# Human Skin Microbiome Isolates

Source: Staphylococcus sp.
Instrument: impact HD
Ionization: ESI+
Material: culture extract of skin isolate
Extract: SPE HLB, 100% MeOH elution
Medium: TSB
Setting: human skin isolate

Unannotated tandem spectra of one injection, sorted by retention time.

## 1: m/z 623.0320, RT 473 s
289.9305 / 0.066 | 331.9415 / 0.122 | 351.9516 / 0.097 | 393.9630 / 0.259 | 413.9692 / 0.119 | 415.9649 / 0.120 | 455.9835 / 0.157 | 457.9771 / 0.068 | 475.9901 / 0.217 | 477.9857 / 0.393 | 540.0037 / 1.000 | 541.0063 / 0.113 | 558.0149 / 0.338 | 623.0314 / 0.847

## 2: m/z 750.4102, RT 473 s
709.3830 / 1.000 | 710.3856 / 0.466 | 711.3833 / 0.615 | 712.3852 / 0.221 | 713.3878 / 0.031

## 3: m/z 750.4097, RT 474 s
709.3834 / 1.000 | 710.3854 / 0.469 | 711.3820 / 0.539 | 712.3848 / 0.188 | 713.3878 / 0.037

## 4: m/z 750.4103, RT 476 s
709.3820 / 1.000 | 710.3847 / 0.523 | 711.3814 / 0.611 | 712.3863 / 0.203 | 713.3898 / 0.042

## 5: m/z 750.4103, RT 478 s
709.3821 / 1.000 | 710.3851 / 0.487 | 711.3824 / 0.555 | 712.3856 / 0.209 | 713.3871 / 0.062

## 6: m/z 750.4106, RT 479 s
311.2832 / 0.033 | 709.3827 / 1.000 | 710.3852 / 0.521 | 711.3813 / 0.626 | 712.3822 / 0.203 | 713.3865 / 0.041

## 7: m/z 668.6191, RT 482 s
283.2484 / 0.580 | 284.2496 / 0.140 | 309.2644 / 0.035 | 311.2830 / 1.000 | 312.2856 / 0.183 | 313.2885 / 0.039 | 437.1858 / 0.041 | 665.3553 / 0.040 | 666.3545 / 0.056 | 668.6218 / 0.229

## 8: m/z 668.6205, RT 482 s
90.9409 / 0.038 | 226.9337 / 0.048 | 283.2478 / 0.914 | 284.2531 / 0.196 | 285.2551 / 0.051 | 309.2666 / 0.073 | 311.2821 / 1.000 | 312.2862 / 0.136 | 668.6200 / 0.254

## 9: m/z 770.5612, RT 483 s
194.9810 / 1.000 | 283.2485 / 0.502 | 284.2503 / 0.101 | 311.2849 / 0.410 | 312.2863 / 0.078 | 340.3112 / 0.202 | 368.3432 / 0.149 | 408.3404 / 0.059 | 575.5062 / 0.183 | 578.5280 / 0.055 | 646.5681 / 0.056 | 767.4827 / 0.169 | 768.5002 / 0.059 | 770.5604 / 0.357

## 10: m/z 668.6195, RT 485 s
158.9392 / 0.049 | 226.9340 / 0.065 | 283.2490 / 1.000 | 284.2522 / 0.138 | 311.2822 / 0.935 | 312.2840 / 0.236 | 437.1814 / 0.043 | 473.2728 / 0.038 | 668.6173 / 0.312

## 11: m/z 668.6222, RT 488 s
283.2493 / 0.860 | 284.2580 / 0.107 | 309.2636 / 0.060 | 311.2819 / 1.000 | 312.2848 / 0.210 | 313.2919 / 0.034 | 668.6243 / 0.256

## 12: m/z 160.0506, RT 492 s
90.9421 / 0.051 | 115.0232 / 0.289 | 117.0275 / 0.193 | 130.0363 / 1.000 | 131.0396 / 0.100 | 132.0531 / 0.124 | 142.0373 / 0.072 | 143.0448 / 0.189 | 160.0499 / 0.239

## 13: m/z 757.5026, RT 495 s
64.9356 / 0.034 | 90.9416 / 0.041 | 167.9577 / 0.039 | 194.9813 / 1.000 | 195.9886 / 0.070 | 226.9342 / 0.037 | 299.0502 / 0.040 | 344.1693 / 0.054 | 563.4985 / 0.128 | 676.5842 / 0.059 | 713.3961 / 0.046 | 757.5089 / 0.105

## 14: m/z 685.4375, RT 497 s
311.2831 / 0.008 | 685.4370 / 1.000

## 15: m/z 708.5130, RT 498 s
439.1960 / 0.158 | 440.2022 / 0.060 | 441.2083 / 0.060 | 495.2615 / 0.851 | 496.2626 / 0.306 | 497.2677 / 0.086 | 551.3254 / 0.945 | 552.3304 / 0.384 | 553.3301 / 0.086 | 607.3901 / 1.000 | 608.3928 / 0.413 | 609.3909 / 0.092 | 663.4525 / 0.632 | 664.4573 / 0.359

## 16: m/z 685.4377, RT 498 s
685.4375 / 1.000

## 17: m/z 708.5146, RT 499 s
383.1304 / 0.038 | 439.1974 / 0.132 | 495.2626 / 0.817 | 496.2649 / 0.294 | 497.2646 / 0.063 | 551.3259 / 1.000 | 552.3294 / 0.394 | 553.3325 / 0.041 | 607.3896 / 0.740 | 608.3929 / 0.340 | 609.3972 / 0.076 | 663.4542 / 0.499 | 664.4579 / 0.297 | 665.4623 / 0.061

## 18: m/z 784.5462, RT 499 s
105.0374 / 0.641 | 122.0662 / 1.000 | 124.0570 / 0.658 | 194.9818 / 0.215 | 198.9549 / 0.088 | 439.1918 / 0.091 | 495.2610 / 0.439 | 551.3267 / 0.478 | 552.3314 / 0.234 | 607.3939 / 0.538 | 608.3963 / 0.205 | 663.4561 / 0.431 | 664.4577 / 0.213 | 781.4916 / 0.105

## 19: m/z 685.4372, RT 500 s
685.4370 / 1.000

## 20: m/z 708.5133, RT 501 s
439.1988 / 0.212 | 440.1996 / 0.052 | 495.2633 / 0.971 | 496.2651 / 0.247 | 497.2688 / 0.064 | 551.3262 / 1.000 | 552.3309 / 0.356 | 553.3311 / 0.056 | 607.3923 / 0.804 | 608.3940 / 0.456 | 609.3948 / 0.075 | 663.4545 / 0.549 | 664.4594 / 0.307 | 665.4563 / 0.049

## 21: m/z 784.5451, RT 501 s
105.0374 / 0.938 | 106.0408 / 0.129 | 122.0661 / 1.000 | 123.0700 / 0.252 | 124.0568 / 0.849 | 194.9818 / 0.253 | 495.2627 / 0.448 | 551.3268 / 0.618 | 552.3329 / 0.261 | 607.3887 / 0.660 | 608.3897 / 0.473 | 663.4539 / 0.612 | 664.4578 / 0.225 | 781.5015 / 0.127

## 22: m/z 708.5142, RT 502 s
439.1974 / 0.228 | 440.2014 / 0.054 | 495.2626 / 0.858 | 496.2645 / 0.267 | 497.2678 / 0.037 | 551.3255 / 1.000 | 552.3291 / 0.344 | 553.3345 / 0.092 | 607.3893 / 0.921 | 608.3928 / 0.387 | 609.3954 / 0.093 | 663.4532 / 0.583 | 664.4588 / 0.305 | 665.4559 / 0.058

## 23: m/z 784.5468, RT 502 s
105.0377 / 0.931 | 106.0399 / 0.114 | 122.0665 / 0.914 | 123.0674 / 0.088 | 124.0569 / 1.000 | 194.9802 / 0.186 | 495.2635 / 0.357 | 496.2662 / 0.161 | 551.3249 / 0.833 | 552.3287 / 0.314 | 607.3925 / 0.756 | 608.4004 / 0.283 | 663.4513 / 0.411 | 664.4581 / 0.318

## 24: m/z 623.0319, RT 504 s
289.9283 / 0.080 | 311.9366 / 0.060 | 331.9454 / 0.125 | 351.9515 / 0.083 | 393.9639 / 0.156 | 413.9703 / 0.128 | 415.9663 / 0.089 | 455.9794 / 0.235 | 475.9889 / 0.232 | 477.9836 / 0.404 | 540.0048 / 0.980 | 541.0083 / 0.112 | 558.0150 / 0.332 | 623.0321 / 1.000

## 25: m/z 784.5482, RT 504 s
105.0376 / 0.858 | 122.0664 / 1.000 | 123.0687 / 0.084 | 124.0578 / 0.764 | 194.9800 / 0.124 | 495.2634 / 0.383 | 496.2646 / 0.104 | 551.3258 / 0.565 | 552.3301 / 0.249 | 607.3892 / 0.538 | 608.3954 / 0.252 | 663.4545 / 0.520 | 664.4566 / 0.176 | 781.4992 / 0.057

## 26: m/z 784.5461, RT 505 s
105.0371 / 0.901 | 106.0427 / 0.097 | 122.0661 / 0.870 | 124.0575 / 1.000 | 194.9812 / 0.129 | 439.1947 / 0.097 | 495.2620 / 0.488 | 496.2661 / 0.198 | 551.3276 / 0.648 | 552.3284 / 0.229 | 607.3896 / 0.599 | 608.3940 / 0.253 | 663.4554 / 0.422 | 664.4567 / 0.233

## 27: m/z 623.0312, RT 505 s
290.9176 / 0.057 | 331.9413 / 0.123 | 351.9474 / 0.072 | 393.9635 / 0.240 | 413.9687 / 0.098 | 415.9648 / 0.142 | 455.9843 / 0.149 | 457.9797 / 0.080 | 475.9910 / 0.215 | 477.9881 / 0.427 | 540.0035 / 1.000 | 541.0016 / 0.074 | 558.0134 / 0.314 | 623.0319 / 0.775

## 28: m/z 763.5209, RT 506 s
100.0800 / 0.046 | 101.0379 / 1.000 | 102.0419 / 0.075 | 102.0956 / 0.193 | 194.9799 / 0.149 | 198.9538 / 0.130 | 495.2668 / 0.156 | 551.3220 / 0.132 | 566.5358 / 0.047 | 607.3882 / 0.213 | 608.3929 / 0.073 | 663.4471 / 0.119 | 761.4785 / 0.051

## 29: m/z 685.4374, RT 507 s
685.4375 / 1.000

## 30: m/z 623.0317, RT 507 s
331.9416 / 0.116 | 351.9486 / 0.068 | 393.9633 / 0.198 | 395.9564 / 0.056 | 413.9714 / 0.128 | 415.9674 / 0.181 | 455.9828 / 0.175 | 457.9803 / 0.058 | 475.9878 / 0.239 | 477.9850 / 0.340 | 540.0054 / 1.000 | 541.0079 / 0.076 | 558.0146 / 0.289 | 623.0323 / 0.885
